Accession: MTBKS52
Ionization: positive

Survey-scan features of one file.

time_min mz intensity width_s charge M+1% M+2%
15.82 158.988 7.1e0 5 - - -
15.83 520.493 2.1e1 4 - - -
15.83 626.561 1.2e1 3 - - -
15.83 706.712 1.0e1 7 - - -
15.84 512.525 2.4e1 9 - - -
15.84 165.992 2.4e1 4 - - -
15.84 659.643 9.1e0 2 - - -
15.85 510.492 2.5e1 4 - - -
15.85 273.174 1.7e1 6 - - -
15.85 413.273 1.5e1 7 - - -
15.85 215.124 1.2e1 4 - - -
15.85 511.515 1.2e1 6 - - -
15.85 340.353 9.1e0 7 - - -
15.85 675.614 8.5e0 4 - - -
15.86 592.574 3.9e1 5 - - -
15.86 622.637 3.3e1 4 - - -
15.86 674.648 2.7e1 6 - - -
15.86 638.661 2.2e1 8 - - -
15.86 647.663 9.1e0 4 - - -
15.86 493.469 8.7e0 4 - - -
15.86 113.962 6.4e0 6 - - -
15.87 548.519 3.3e1 8 - - -
15.87 648.649 2.5e1 4 - - -
15.87 537.514 1.7e1 10 - - -
15.87 137.968 7.1e0 5 - - -
15.87 703.690 7.1e0 5 - - -
15.88 550.537 3.9e1 10 - - -
15.88 610.641 3.7e1 6 - - -
15.88 620.627 3.4e1 8 - - -
15.88 632.618 3.3e1 7 - - -
15.88 676.674 2.5e1 3 - - -
15.88 115.962 2.3e1 3 - - -
15.88 617.578 1.3e1 9 - - -
15.88 339.351 2.2e1 5 - - -
15.88 539.534 1.7e1 4 - - -
15.88 537.527 1.6e1 6 - - -
15.88 563.547 1.6e1 7 - - -
15.89 510.497 2.8e1 5 - - -
15.89 499.513 8.8e0 8 - - -
15.89 224.987 7.1e0 4 - - -
